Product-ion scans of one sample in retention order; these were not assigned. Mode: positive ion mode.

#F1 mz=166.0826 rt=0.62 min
- 77.032 | 18
- 79.056 | 6
- 91.050 | 8
- 93.064 | 6
- 102.046 | 4
- 103.053 | 100
- 104.055 | 6
- 105.042 | 10
- 106.064 | 6
- 118.061 | 7
- 120.079 | 71
- 130.066 | 4

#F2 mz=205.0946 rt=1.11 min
- 91.056 | 10
- 103.053 | 8
- 106.058 | 7
- 115.057 | 7
- 116.064 | 8
- 117.056 | 20
- 118.065 | 100
- 130.062 | 29
- 131.069 | 8
- 132.079 | 17
- 140.043 | 14
- 141.048 | 8
- 142.064 | 23
- 143.074 | 34
- 144.081 | 17
- 146.058 | 55
- 147.065 | 11
- 152.954 | 6
- 159.093 | 19
- 188.065 | 16
- 189.072 | 9
- 194.990 | 8

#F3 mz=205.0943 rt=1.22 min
- 91.050 | 7
- 92.059 | 6
- 109.059 | 7
- 115.050 | 10
- 116.057 | 6
- 117.059 | 19
- 118.065 | 100
- 119.067 | 6
- 130.064 | 15
- 132.077 | 14
- 142.067 | 23
- 143.070 | 26
- 144.078 | 26
- 146.059 | 95
- 147.064 | 15
- 153.041 | 6
- 159.090 | 16
- 170.060 | 29
- 182.978 | 6
- 185.070 | 7
- 186.095 | 7
- 188.067 | 18

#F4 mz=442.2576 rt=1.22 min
- 70.062 | 5
- 86.098 | 7
- 120.081 | 7
- 133.061 | 7
- 147.073 | 10
- 149.069 | 5
- 169.127 | 5
- 179.127 | 5
- 183.141 | 5
- 197.132 | 9
- 213.115 | 38
- 214.082 | 5
- 229.149 | 5
- 230.113 | 100
- 244.127 | 19
- 245.146 | 6
- 276.965 | 8
- 326.205 | 5
- 327.167 | 8
- 351.092 | 5
- 396.166 | 5
- 398.682 | 5

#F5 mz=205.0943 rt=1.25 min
- 91.053 | 30
- 115.053 | 36
- 116.052 | 19
- 117.055 | 32
- 118.065 | 100
- 118.945 | 12
- 119.072 | 23
- 130.065 | 35
- 132.080 | 19
- 142.063 | 37
- 143.073 | 79
- 144.080 | 66
- 145.065 | 8
- 146.060 | 96
- 147.064 | 17
- 158.081 | 10
- 159.092 | 50
- 161.076 | 8
- 170.058 | 71
- 171.064 | 13
- 188.070 | 10
- 189.071 | 16

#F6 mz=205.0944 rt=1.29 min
- 91.053 | 7
- 115.054 | 30
- 116.057 | 8
- 117.059 | 14
- 118.064 | 100
- 119.069 | 13
- 128.053 | 4
- 130.063 | 22
- 131.071 | 4
- 132.081 | 16
- 142.066 | 26
- 143.070 | 40
- 144.079 | 17
- 145.085 | 9
- 146.058 | 80
- 147.058 | 13
- 148.113 | 5
- 155.058 | 5
- 158.097 | 4
- 159.086 | 20
- 170.060 | 12
- 188.065 | 6

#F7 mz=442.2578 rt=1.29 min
- 116.077 | 6
- 130.051 | 6
- 136.065 | 8
- 147.075 | 13
- 173.134 | 7
- 183.152 | 6
- 184.100 | 6
- 185.160 | 18
- 191.075 | 8
- 194.118 | 8
- 197.131 | 8
- 198.126 | 6
- 211.145 | 12
- 213.088 | 38
- 223.110 | 7
- 229.164 | 7
- 230.112 | 100
- 231.104 | 14
- 244.130 | 22
- 245.132 | 6
- 320.086 | 8
- 383.118 | 6

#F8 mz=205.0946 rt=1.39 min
- 91.052 | 9
- 105.070 | 5
- 115.054 | 25
- 116.057 | 7
- 117.055 | 40
- 118.065 | 96
- 119.063 | 10
- 130.066 | 19
- 131.068 | 6
- 132.080 | 27
- 142.060 | 23
- 143.070 | 54
- 144.079 | 31
- 145.084 | 4
- 146.060 | 100
- 147.064 | 14
- 155.055 | 4
- 159.091 | 24
- 160.074 | 5
- 170.059 | 23
- 188.069 | 15
- 189.068 | 4

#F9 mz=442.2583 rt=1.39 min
- 70.060 | 3
- 72.071 | 4
- 86.096 | 7
- 116.071 | 4
- 129.080 | 3
- 133.064 | 4
- 147.077 | 6
- 160.091 | 3
- 169.119 | 4
- 184.109 | 3
- 185.079 | 3
- 185.163 | 16
- 186.161 | 3
- 188.074 | 4
- 193.074 | 5
- 198.126 | 4
- 213.085 | 27
- 214.167 | 3
- 224.064 | 3
- 230.113 | 100
- 231.116 | 18
- 244.134 | 4

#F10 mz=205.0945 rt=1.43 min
- 74.022 | 4
- 91.054 | 20
- 92.053 | 5
- 115.055 | 27
- 116.056 | 6
- 117.057 | 34
- 118.064 | 100
- 119.066 | 6
- 130.062 | 18
- 132.081 | 23
- 142.063 | 33
- 143.071 | 60
- 144.080 | 25
- 146.059 | 88
- 147.066 | 9
- 155.062 | 7
- 158.081 | 6
- 159.091 | 14
- 160.074 | 5
- 170.060 | 28
- 171.064 | 4
- 188.070 | 21

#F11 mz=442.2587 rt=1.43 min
- 86.092 | 17
- 112.048 | 5
- 115.091 | 5
- 133.060 | 5
- 148.075 | 5
- 185.165 | 13
- 186.188 | 5
- 197.127 | 5
- 200.132 | 4
- 201.116 | 5
- 213.085 | 49
- 214.083 | 5
- 230.110 | 100
- 231.115 | 16
- 232.140 | 6
- 244.125 | 16
- 265.088 | 6
- 308.012 | 6
- 329.177 | 11
- 336.193 | 5
- 342.192 | 5
- 357.102 | 5

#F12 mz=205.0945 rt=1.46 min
- 74.022 | 13
- 103.049 | 13
- 115.052 | 36
- 116.061 | 10
- 117.060 | 37
- 118.066 | 100
- 119.067 | 11
- 130.063 | 14
- 132.080 | 15
- 133.088 | 10
- 141.055 | 6
- 142.062 | 40
- 143.073 | 48
- 144.081 | 26
- 145.078 | 11
- 146.060 | 93
- 147.065 | 8
- 155.058 | 11
- 159.091 | 19
- 170.060 | 36
- 184.975 | 13
- 188.073 | 27

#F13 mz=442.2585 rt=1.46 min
- 70.063 | 4
- 86.094 | 8
- 116.059 | 3
- 134.066 | 3
- 144.031 | 3
- 147.076 | 7
- 169.135 | 4
- 173.126 | 6
- 185.161 | 19
- 188.074 | 4
- 213.089 | 33
- 215.088 | 3
- 230.113 | 100
- 231.118 | 13
- 232.121 | 3
- 244.126 | 14
- 245.121 | 3
- 301.115 | 3
- 324.125 | 3
- 328.986 | 3
- 329.176 | 6
- 381.138 | 3

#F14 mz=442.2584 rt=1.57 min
- 70.062 | 10
- 71.058 | 6
- 72.082 | 5
- 86.092 | 8
- 87.101 | 4
- 147.079 | 12
- 169.135 | 7
- 173.121 | 4
- 185.094 | 8
- 185.167 | 11
- 209.094 | 6
- 213.093 | 16
- 213.198 | 5
- 214.088 | 7
- 227.105 | 20
- 230.115 | 100
- 244.133 | 31
- 245.127 | 10
- 250.071 | 4
- 327.162 | 4
- 339.979 | 7
- 401.487 | 6

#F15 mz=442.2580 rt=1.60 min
- 70.063 | 16
- 87.107 | 7
- 116.074 | 7
- 128.111 | 7
- 133.071 | 7
- 147.076 | 22
- 148.067 | 7
- 150.091 | 7
- 169.135 | 7
- 185.163 | 26
- 197.132 | 9
- 204.931 | 8
- 213.088 | 72
- 227.106 | 20
- 228.108 | 7
- 230.114 | 100
- 231.114 | 22
- 237.130 | 8
- 244.130 | 52
- 300.143 | 7
- 336.112 | 8
- 382.920 | 12

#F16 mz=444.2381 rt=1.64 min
- 72.082 | 7
- 86.092 | 11
- 130.043 | 8
- 133.064 | 10
- 147.079 | 10
- 170.131 | 7
- 173.123 | 17
- 185.093 | 7
- 185.155 | 8
- 185.930 | 7
- 197.132 | 9
- 201.125 | 8
- 203.192 | 9
- 213.086 | 33
- 214.092 | 7
- 227.102 | 19
- 229.101 | 10
- 230.112 | 100
- 244.129 | 84
- 245.130 | 13
- 260.284 | 8
- 298.103 | 9

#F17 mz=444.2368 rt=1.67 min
- 70.062 | 18
- 86.092 | 8
- 87.059 | 7
- 101.070 | 13
- 130.047 | 17
- 133.064 | 9
- 143.114 | 7
- 147.076 | 77
- 173.126 | 33
- 185.157 | 14
- 201.125 | 8
- 213.088 | 25
- 226.117 | 8
- 227.111 | 20
- 228.108 | 7
- 230.114 | 63
- 231.116 | 7
- 233.054 | 8
- 234.106 | 9
- 244.127 | 100
- 245.126 | 7
- 417.050 | 8

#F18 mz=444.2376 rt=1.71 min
- 70.064 | 8
- 86.097 | 3
- 99.049 | 5
- 115.080 | 4
- 116.068 | 4
- 130.050 | 8
- 147.077 | 30
- 169.129 | 8
- 173.128 | 20
- 174.137 | 4
- 199.096 | 4
- 200.078 | 5
- 226.119 | 3
- 227.105 | 21
- 230.116 | 9
- 231.100 | 4
- 244.129 | 100
- 245.138 | 7
- 273.107 | 4
- 318.071 | 4
- 339.215 | 4
- 358.210 | 4

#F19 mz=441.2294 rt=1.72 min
- 70.061 | 16
- 101.070 | 5
- 116.074 | 6
- 130.049 | 8
- 139.116 | 5
- 147.073 | 23
- 169.134 | 16
- 173.128 | 29
- 196.050 | 5
- 197.118 | 7
- 198.132 | 6
- 201.124 | 15
- 212.100 | 6
- 213.121 | 10
- 227.103 | 11
- 230.117 | 10
- 231.117 | 7
- 244.127 | 100
- 245.131 | 5
- 289.104 | 6
- 314.715 | 7
- 390.125 | 5

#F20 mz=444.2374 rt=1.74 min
- 70.062 | 9
- 86.091 | 8
- 116.071 | 9
- 147.076 | 41
- 169.132 | 16
- 173.124 | 10
- 181.094 | 5
- 185.087 | 5
- 188.091 | 5
- 197.125 | 8
- 201.122 | 7
- 213.087 | 7
- 214.120 | 5
- 227.102 | 12
- 230.114 | 10
- 244.130 | 100
- 245.130 | 16
- 247.136 | 5
- 265.149 | 5
- 313.066 | 6
- 326.171 | 8
- 415.165 | 5

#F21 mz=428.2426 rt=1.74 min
- 70.062 | 4
- 86.092 | 7
- 101.070 | 4
- 102.053 | 4
- 124.117 | 4
- 130.050 | 12
- 146.966 | 4
- 147.076 | 55
- 148.078 | 4
- 158.137 | 6
- 169.135 | 5
- 177.204 | 6
- 191.031 | 5
- 215.137 | 6
- 227.102 | 10
- 228.101 | 7
- 240.024 | 4
- 244.131 | 100
- 245.129 | 15
- 289.006 | 5
- 378.107 | 4
- 407.049 | 5

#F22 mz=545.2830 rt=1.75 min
- 86.057 | 10
- 119.080 | 37
- 140.067 | 14
- 168.064 | 14
- 195.080 | 24
- 203.105 | 26
- 212.097 | 13
- 213.089 | 13
- 215.138 | 100
- 217.090 | 11
- 224.101 | 12
- 225.089 | 14
- 230.114 | 97
- 231.117 | 14
- 266.105 | 17
- 298.168 | 28
- 316.188 | 39
- 317.194 | 17
- 331.162 | 40
- 332.152 | 12
- 417.871 | 11
- 426.246 | 11

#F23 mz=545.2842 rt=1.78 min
- 84.040 | 4
- 119.081 | 27
- 169.136 | 7
- 171.116 | 10
- 181.100 | 6
- 195.079 | 11
- 199.110 | 9
- 202.116 | 8
- 206.091 | 4
- 212.104 | 11
- 213.093 | 7
- 215.139 | 100
- 216.143 | 7
- 230.114 | 91
- 231.114 | 5
- 252.091 | 14
- 298.178 | 12
- 316.190 | 30
- 331.158 | 15
- 332.164 | 9
- 368.978 | 5
- 527.260 | 5

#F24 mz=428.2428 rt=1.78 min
- 70.065 | 4
- 86.096 | 10
- 130.044 | 6
- 134.065 | 3
- 147.076 | 50
- 155.082 | 3
- 157.131 | 5
- 159.076 | 4
- 185.128 | 4
- 199.114 | 3
- 209.122 | 3
- 211.145 | 3
- 227.104 | 10
- 228.117 | 3
- 235.101 | 4
- 237.109 | 3
- 240.132 | 3
- 244.130 | 100
- 245.125 | 8
- 269.150 | 4
- 279.133 | 3
- 304.086 | 4

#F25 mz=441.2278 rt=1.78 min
- 70.062 | 28
- 86.092 | 15
- 87.053 | 17
- 134.065 | 11
- 140.994 | 13
- 169.133 | 85
- 196.139 | 13
- 197.127 | 37
- 198.072 | 14
- 200.135 | 14
- 213.119 | 24
- 215.137 | 13
- 227.102 | 100
- 228.106 | 21
- 229.117 | 25
- 234.106 | 13
- 244.126 | 19
- 249.074 | 18
- 299.061 | 14
- 313.111 | 16
- 326.172 | 27
- 344.175 | 12

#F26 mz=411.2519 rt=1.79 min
- 84.040 | 8
- 116.064 | 13
- 143.122 | 15
- 147.074 | 20
- 156.076 | 10
- 171.146 | 12
- 209.131 | 11
- 213.124 | 100
- 214.129 | 14
- 233.102 | 9
- 244.124 | 67
- 248.099 | 8
- 255.106 | 17
- 271.056 | 9
- 298.147 | 11
- 299.149 | 10
- 341.131 | 10
- 348.148 | 10
- 360.699 | 9
- 363.076 | 11
- 378.107 | 9
- 396.102 | 9

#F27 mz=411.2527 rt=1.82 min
- 70.055 | 4
- 71.063 | 4
- 86.092 | 9
- 98.055 | 4
- 110.073 | 6
- 116.071 | 5
- 125.027 | 5
- 130.049 | 14
- 143.119 | 11
- 144.069 | 4
- 147.076 | 17
- 171.143 | 9
- 172.141 | 5
- 196.112 | 4
- 203.091 | 5
- 213.123 | 100
- 214.135 | 7
- 227.106 | 19
- 244.129 | 70
- 267.146 | 5
- 297.113 | 5
- 326.147 | 5

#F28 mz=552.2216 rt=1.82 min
- 116.047 | 7
- 128.105 | 7
- 136.071 | 23
- 155.042 | 7
- 156.068 | 7
- 164.108 | 7
- 185.044 | 6
- 187.070 | 17
- 197.104 | 7
- 203.103 | 100
- 204.107 | 6
- 205.076 | 8
- 211.154 | 7
- 212.156 | 7
- 227.104 | 17
- 241.085 | 6
- 244.127 | 25
- 255.116 | 7
- 282.112 | 7
- 322.131 | 7
- 353.772 | 8
- 542.743 | 7

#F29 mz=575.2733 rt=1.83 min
- 120.080 | 25
- 184.152 | 13
- 195.105 | 13
- 213.120 | 14
- 217.125 | 24
- 226.119 | 39
- 227.095 | 15
- 230.110 | 18
- 234.110 | 37
- 236.109 | 16
- 244.134 | 24
- 245.128 | 24
- 306.113 | 12
- 314.130 | 17
- 320.143 | 12
- 331.161 | 57
- 343.198 | 17
- 353.185 | 12
- 380.142 | 12
- 404.070 | 15
- 428.216 | 100
- 429.215 | 20

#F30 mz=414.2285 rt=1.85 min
- 72.075 | 5
- 86.094 | 16
- 115.087 | 7
- 116.071 | 6
- 130.050 | 13
- 143.120 | 9
- 147.074 | 44
- 155.109 | 6
- 168.078 | 7
- 171.155 | 5
- 183.155 | 7
- 197.122 | 8
- 213.122 | 81
- 214.126 | 19
- 219.932 | 5
- 226.119 | 5
- 227.101 | 27
- 228.108 | 5
- 229.152 | 10
- 244.129 | 100
- 245.133 | 16
- 303.096 | 5

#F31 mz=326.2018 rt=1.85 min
- 70.066 | 6
- 86.092 | 21
- 116.068 | 17
- 121.082 | 6
- 137.049 | 6
- 177.076 | 7
- 178.087 | 7
- 183.150 | 11
- 185.174 | 8
- 186.042 | 7
- 198.144 | 5
- 199.096 | 7
- 200.141 | 6
- 213.122 | 100
- 226.100 | 5
- 229.156 | 8
- 237.119 | 5
- 249.084 | 7
- 267.125 | 6
- 272.138 | 17
- 295.139 | 6
- 304.009 | 5

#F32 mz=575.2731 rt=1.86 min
- 101.102 | 7
- 120.084 | 18
- 181.051 | 7
- 187.077 | 7
- 198.122 | 15
- 203.100 | 8
- 215.137 | 12
- 216.100 | 23
- 217.134 | 79
- 218.138 | 17
- 226.115 | 30
- 231.108 | 7
- 234.106 | 19
- 244.136 | 11
- 245.124 | 27
- 314.127 | 9
- 331.158 | 54
- 332.163 | 7
- 364.167 | 8
- 394.088 | 7
- 428.212 | 100
- 429.224 | 14

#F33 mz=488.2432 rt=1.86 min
- 72.077 | 10
- 110.069 | 9
- 120.082 | 27
- 130.054 | 13
- 147.077 | 19
- 171.072 | 10
- 182.043 | 43
- 197.125 | 15
- 211.142 | 10
- 215.144 | 10
- 217.133 | 72
- 227.098 | 11
- 229.150 | 100
- 241.078 | 13
- 244.127 | 64
- 245.128 | 37
- 263.072 | 18
- 315.088 | 9
- 336.660 | 9
- 341.182 | 30
- 342.185 | 16
- 358.174 | 9

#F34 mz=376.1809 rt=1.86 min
- 70.064 | 9
- 72.082 | 9
- 116.071 | 9
- 135.108 | 9
- 136.076 | 38
- 137.079 | 9
- 155.079 | 12
- 156.092 | 8
- 181.094 | 9
- 206.063 | 10
- 229.158 | 8
- 232.101 | 9
- 233.124 | 100
- 239.067 | 10
- 257.146 | 10
- 258.159 | 8
- 262.127 | 16
- 266.188 | 11
- 278.099 | 11
- 279.137 | 19
- 312.209 | 8
- 366.126 | 9

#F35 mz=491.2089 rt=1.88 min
- 84.040 | 4
- 130.044 | 6
- 139.050 | 4
- 153.065 | 4
- 164.031 | 7
- 171.078 | 15
- 176.032 | 7
- 181.065 | 6
- 182.045 | 40
- 183.148 | 8
- 215.138 | 9
- 229.153 | 100
- 230.157 | 11
- 233.096 | 4
- 244.129 | 29
- 245.128 | 7
- 246.039 | 7
- 247.137 | 4
- 263.071 | 12
- 340.188 | 4
- 341.185 | 13
- 410.190 | 5

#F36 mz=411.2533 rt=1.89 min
- 70.063 | 5
- 116.071 | 14
- 140.080 | 3
- 171.148 | 15
- 213.123 | 100
- 214.127 | 14
- 244.123 | 2

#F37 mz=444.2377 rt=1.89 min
- 86.096 | 8
- 130.053 | 9
- 136.081 | 6
- 147.073 | 12
- 166.061 | 4
- 173.130 | 25
- 174.131 | 5
- 196.058 | 5
- 199.098 | 5
- 201.122 | 5
- 213.125 | 11
- 217.124 | 4
- 227.102 | 8
- 230.115 | 10
- 231.097 | 6
- 244.128 | 100
- 245.128 | 10
- 246.106 | 6
- 299.172 | 5
- 328.177 | 8
- 333.050 | 8
- 426.226 | 5

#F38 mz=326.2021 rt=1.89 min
- 70.063 | 15
- 72.082 | 8
- 86.097 | 25
- 116.070 | 18
- 139.094 | 9
- 152.112 | 8
- 157.065 | 8
- 167.086 | 8
- 183.145 | 22
- 185.166 | 15
- 191.128 | 8
- 197.132 | 8
- 200.060 | 10
- 213.122 | 100
- 215.128 | 8
- 221.091 | 14
- 229.149 | 14
- 239.096 | 9
- 250.074 | 9
- 255.035 | 9
- 286.077 | 8
- 311.186 | 11

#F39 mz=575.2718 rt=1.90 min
- 70.063 | 13
- 86.092 | 12
- 199.107 | 17
- 201.120 | 13
- 216.100 | 15
- 217.133 | 100
- 219.132 | 14
- 226.121 | 14
- 230.115 | 13
- 231.102 | 11
- 234.110 | 24
- 244.138 | 20
- 245.128 | 36
- 305.105 | 11
- 314.139 | 17
- 319.175 | 12
- 323.162 | 21
- 331.161 | 38
- 332.171 | 14
- 333.178 | 11
- 428.216 | 67
- 429.214 | 32

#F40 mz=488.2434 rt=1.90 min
- 111.052 | 9
- 120.081 | 15
- 129.067 | 11
- 147.075 | 30
- 148.054 | 11
- 171.075 | 13
- 180.101 | 9
- 182.045 | 22
- 215.138 | 62
- 217.136 | 41
- 218.138 | 10
- 226.120 | 12
- 229.154 | 82
- 243.125 | 15
- 244.129 | 100
- 245.128 | 32
- 246.039 | 10
- 247.124 | 11
- 250.122 | 11
- 263.070 | 12
- 293.030 | 10
- 341.180 | 53

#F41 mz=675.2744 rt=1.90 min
- 86.092 | 11
- 154.092 | 11
- 185.091 | 22
- 213.092 | 10
- 214.127 | 18
- 217.088 | 22
- 235.088 | 31
- 244.134 | 28
- 245.079 | 35
- 280.125 | 10
- 302.122 | 11
- 304.105 | 22
- 314.207 | 10
- 322.116 | 19
- 332.143 | 100
- 333.147 | 21
- 336.184 | 13
- 344.151 | 13
- 407.208 | 18
- 435.200 | 29
- 486.699 | 10
- 507.776 | 11

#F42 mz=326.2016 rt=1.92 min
- 70.063 | 12
- 86.095 | 10
- 95.068 | 6
- 130.095 | 8
- 164.092 | 8
- 179.065 | 7
- 183.146 | 14
- 184.147 | 7
- 191.111 | 6
- 213.124 | 100
- 214.129 | 15
- 215.143 | 12
- 229.154 | 18
- 230.134 | 7
- 239.156 | 7
- 249.095 | 8
- 252.102 | 7
- 268.054 | 6
- 272.255 | 7
- 294.100 | 6
- 311.096 | 7
- 314.139 | 6

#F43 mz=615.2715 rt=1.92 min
- 70.062 | 4
- 129.101 | 13
- 147.076 | 3
- 150.057 | 4
- 181.103 | 3
- 194.133 | 2
- 195.113 | 4
- 209.088 | 11
- 222.119 | 6
- 229.152 | 3
- 240.136 | 14
- 247.111 | 100
- 248.114 | 21
- 249.115 | 5
- 286.138 | 3
- 340.139 | 3
- 351.169 | 12
- 358.143 | 6
- 369.178 | 20
- 370.170 | 4
- 376.151 | 3
- 466.229 | 5

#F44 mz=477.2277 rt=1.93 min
- 151.063 | 42
- 157.099 | 32
- 167.094 | 6
- 168.064 | 10
- 171.101 | 7
- 175.089 | 9
- 183.143 | 13
- 185.094 | 6
- 198.091 | 8
- 201.121 | 6
- 205.068 | 6
- 214.051 | 23
- 217.107 | 13
- 229.155 | 100
- 230.155 | 24
- 231.083 | 6
- 249.087 | 11
- 258.139 | 6
- 316.188 | 6
- 317.095 | 7
- 342.157 | 6
- 378.117 | 12

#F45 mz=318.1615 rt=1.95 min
- 70.061 | 9
- 84.078 | 15
- 97.891 | 5
- 98.058 | 7
- 120.080 | 18
- 122.066 | 6
- 125.070 | 23
- 130.066 | 10
- 147.107 | 17
- 151.080 | 6
- 153.102 | 20
- 173.129 | 9
- 181.096 | 27
- 200.114 | 6
- 217.137 | 9
- 227.115 | 51
- 244.165 | 40
- 245.136 | 8
- 255.117 | 19
- 256.135 | 9
- 300.173 | 100
- 301.172 | 16

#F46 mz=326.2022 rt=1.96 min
- 70.060 | 10
- 70.988 | 4
- 86.093 | 12
- 87.100 | 5
- 98.055 | 6
- 116.069 | 38
- 120.074 | 6
- 132.044 | 4
- 138.088 | 5
- 183.146 | 13
- 184.155 | 4
- 185.164 | 20
- 208.113 | 6
- 210.091 | 5
- 213.122 | 100
- 214.124 | 13
- 221.106 | 4
- 229.159 | 25
- 234.125 | 4
- 254.153 | 4
- 260.993 | 4
- 283.148 | 4

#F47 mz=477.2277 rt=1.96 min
- 74.054 | 7
- 139.071 | 10
- 150.053 | 12
- 151.063 | 21
- 157.093 | 33
- 168.062 | 18
- 176.077 | 8
- 185.096 | 14
- 201.122 | 15
- 214.055 | 27
- 215.062 | 8
- 215.096 | 8
- 219.073 | 8
- 229.155 | 100
- 230.154 | 9
- 237.118 | 10
- 244.165 | 12
- 248.109 | 8
- 249.096 | 8
- 312.172 | 8
- 369.220 | 9
- 378.122 | 23

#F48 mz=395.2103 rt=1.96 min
- 70.064 | 11
- 86.092 | 20
- 110.070 | 40
- 155.092 | 36
- 176.086 | 12
- 209.094 | 15
- 217.117 | 45
- 235.115 | 14
- 238.122 | 12
- 239.139 | 11
- 245.166 | 12
- 249.098 | 25
- 266.124 | 100
- 267.138 | 13
- 300.145 | 12
- 302.159 | 21
- 322.175 | 12
- 328.131 | 13
- 339.200 | 14
- 345.168 | 17
- 346.153 | 17
- 363.186 | 12

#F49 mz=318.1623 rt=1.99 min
- 70.065 | 11
- 84.078 | 20
- 98.062 | 10
- 103.054 | 12
- 120.080 | 12
- 125.069 | 10
- 130.062 | 9
- 131.068 | 10
- 135.091 | 14
- 147.114 | 31
- 153.106 | 12
- 173.124 | 12
- 181.099 | 16
- 186.095 | 13
- 217.130 | 14
- 227.117 | 52
- 244.165 | 26
- 254.129 | 14
- 255.115 | 33
- 283.122 | 10
- 300.171 | 100
- 301.174 | 28

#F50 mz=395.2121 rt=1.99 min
- 70.066 | 8
- 110.072 | 43
- 111.077 | 8
- 123.056 | 9
- 155.093 | 74
- 156.099 | 6
- 176.083 | 7
- 181.098 | 12
- 199.105 | 18
- 211.136 | 6
- 217.114 | 36
- 221.112 | 7
- 225.143 | 10
- 231.092 | 12
- 248.115 | 13
- 249.099 | 33
- 266.127 | 100
- 267.131 | 9
- 314.172 | 19
- 339.203 | 7
- 346.155 | 7
- 363.176 | 8

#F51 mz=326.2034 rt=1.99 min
- 70.062 | 16
- 71.068 | 3
- 72.075 | 9
- 86.094 | 38
- 98.093 | 4
- 116.068 | 35
- 129.108 | 3
- 144.031 | 6
- 147.099 | 4
- 151.084 | 4
- 183.148 | 18
- 185.161 | 44
- 192.081 | 4
- 205.095 | 4
- 213.123 | 100
- 214.125 | 9
- 228.127 | 4
- 229.155 | 14
- 239.155 | 4
- 261.127 | 5
- 276.163 | 5
- 298.158 | 3

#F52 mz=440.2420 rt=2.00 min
- 70.062 | 24
- 117.076 | 11
- 141.100 | 12
- 171.080 | 17
- 183.064 | 12
- 184.106 | 11
- 197.125 | 23
- 207.145 | 12
- 211.142 | 12
- 212.101 | 100
- 213.117 | 31
- 215.128 | 12
- 221.112 | 20
- 229.159 | 39
- 230.118 | 15
- 231.150 | 15
- 256.023 | 12
- 264.128 | 12
- 278.197 | 11
- 308.157 | 12
- 310.145 | 14
- 327.170 | 21

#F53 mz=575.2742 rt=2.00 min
- 120.084 | 16
- 198.117 | 10
- 213.108 | 15
- 215.136 | 49
- 216.135 | 15
- 217.130 | 100
- 218.130 | 11
- 226.119 | 31
- 227.103 | 11
- 229.155 | 18
- 230.114 | 29
- 231.113 | 25
- 244.136 | 22
- 245.130 | 24
- 314.157 | 12
- 315.154 | 26
- 331.157 | 40
- 351.178 | 11
- 383.181 | 10
- 428.220 | 46
- 429.216 | 20
- 481.201 | 12

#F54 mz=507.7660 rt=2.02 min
- 110.071 | 27
- 183.151 | 10
- 191.081 | 22
- 208.106 | 12
- 213.126 | 12
- 217.118 | 100
- 235.119 | 16
- 237.116 | 18
- 246.120 | 13
- 249.096 | 13
- 266.124 | 38
- 314.174 | 78
- 327.152 | 15
- 328.181 | 20
- 328.688 | 10
- 345.167 | 27
- 346.151 | 32
- 363.178 | 42
- 446.201 | 12
- 473.230 | 18
- 474.211 | 35
- 491.235 | 12

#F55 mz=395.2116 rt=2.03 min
- 83.059 | 12
- 86.092 | 12
- 91.053 | 13
- 110.071 | 49
- 130.052 | 20
- 136.066 | 12
- 148.044 | 13
- 155.094 | 48
- 171.111 | 12
- 174.100 | 12
- 199.105 | 44
- 217.118 | 44
- 221.102 | 17
- 249.093 | 40
- 266.123 | 100
- 267.122 | 12
- 271.143 | 16
- 322.181 | 14
- 330.201 | 13
- 345.170 | 14
- 363.176 | 18
- 374.139 | 13

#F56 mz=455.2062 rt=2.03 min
- 70.065 | 8
- 86.098 | 8
- 102.053 | 14
- 130.088 | 10
- 148.051 | 9
- 168.079 | 8
- 170.048 | 8
- 176.119 | 8
- 181.094 | 11
- 183.116 | 9
- 195.082 | 8
- 213.086 | 10
- 215.140 | 100
- 216.136 | 14
- 231.102 | 9
- 242.149 | 11
- 243.139 | 10
- 245.108 | 8
- 314.173 | 8
- 340.708 | 9
- 357.211 | 14
- 359.164 | 8

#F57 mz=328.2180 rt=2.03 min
- 70.062 | 41
- 72.079 | 12
- 84.041 | 21
- 86.094 | 49
- 114.088 | 9
- 116.070 | 55
- 171.064 | 11
- 181.103 | 9
- 182.103 | 12
- 183.148 | 100
- 184.154 | 16
- 185.053 | 11
- 185.162 | 28
- 209.110 | 10
- 211.142 | 16
- 213.123 | 52
- 221.059 | 9
- 229.156 | 65
- 230.168 | 11
- 231.162 | 9
- 275.165 | 12
- 296.170 | 9

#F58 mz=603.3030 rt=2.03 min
- 130.049 | 2
- 136.083 | 3
- 147.076 | 9
- 169.132 | 12
- 197.129 | 20
- 198.119 | 3
- 203.107 | 2
- 213.119 | 3
- 215.138 | 3
- 227.101 | 5
- 233.130 | 4
- 234.135 | 5
- 244.129 | 100
- 245.128 | 16
- 261.122 | 9
- 326.183 | 3
- 346.121 | 5
- 360.194 | 4
- 407.187 | 11
- 408.192 | 3
- 423.178 | 2
- 603.304 | 8

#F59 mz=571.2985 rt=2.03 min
- 133.058 | 3
- 197.127 | 4
- 213.089 | 8
- 215.138 | 29
- 216.142 | 3
- 225.126 | 3
- 230.113 | 100
- 231.117 | 6
- 232.120 | 3
- 243.134 | 23
- 244.133 | 5
- 324.202 | 2
- 329.181 | 5

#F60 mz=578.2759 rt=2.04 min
- 70.062 | 19
- 115.084 | 15
- 120.079 | 19
- 153.104 | 17
- 216.136 | 17
- 217.125 | 58
- 218.134 | 18
- 229.153 | 28
- 244.132 | 21
- 245.119 | 33
- 259.076 | 24
- 266.125 | 18
- 312.181 | 16
- 314.165 | 28
- 315.166 | 21
- 324.174 | 16
- 331.162 | 64
- 363.174 | 15
- 376.189 | 15
- 428.213 | 100
- 470.252 | 15
- 514.269 | 17

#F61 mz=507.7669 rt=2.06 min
- 70.061 | 15
- 110.070 | 30
- 155.092 | 25
- 208.107 | 18
- 217.119 | 100
- 218.121 | 12
- 226.119 | 17
- 235.120 | 16
- 237.116 | 23
- 266.126 | 52
- 314.170 | 75
- 315.178 | 16
- 318.158 | 16
- 327.155 | 14
- 328.181 | 13
- 345.166 | 27
- 346.157 | 36
- 363.179 | 42
- 446.222 | 16
- 473.227 | 19
- 474.216 | 47
- 491.231 | 16

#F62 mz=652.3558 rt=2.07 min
- 180.115 | 3
- 207.099 | 4
- 208.107 | 13
- 209.095 | 9
- 217.118 | 17
- 218.120 | 6
- 226.121 | 5
- 276.166 | 3
- 293.128 | 3
- 294.177 | 4
- 296.166 | 3
- 314.173 | 100
- 315.177 | 12
- 316.176 | 3
- 321.195 | 5
- 322.176 | 15
- 324.183 | 3
- 339.203 | 30
- 427.262 | 3
- 428.651 | 2
- 634.370 | 8
- 635.327 | 4

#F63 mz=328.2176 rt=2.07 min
- 70.063 | 29
- 84.041 | 10
- 86.096 | 17
- 98.081 | 7
- 110.073 | 13
- 116.069 | 16
- 157.049 | 8
- 180.118 | 12
- 181.104 | 7
- 183.152 | 27
- 185.167 | 15
- 198.135 | 8
- 207.090 | 7
- 208.104 | 20
- 209.094 | 7
- 211.146 | 12
- 213.123 | 40
- 214.157 | 8
- 229.156 | 100
- 230.159 | 9
- 276.174 | 9
- 322.178 | 22

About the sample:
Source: Pseudomonas aeruginosa
Instrument: microTOF LC
Study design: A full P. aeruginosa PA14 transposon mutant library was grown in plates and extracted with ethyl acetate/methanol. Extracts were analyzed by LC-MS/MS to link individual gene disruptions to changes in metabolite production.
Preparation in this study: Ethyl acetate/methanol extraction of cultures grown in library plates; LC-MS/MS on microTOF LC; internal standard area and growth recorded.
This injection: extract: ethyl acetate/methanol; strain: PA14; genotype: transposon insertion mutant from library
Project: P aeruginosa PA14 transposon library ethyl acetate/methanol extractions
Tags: proteomics
MassIVE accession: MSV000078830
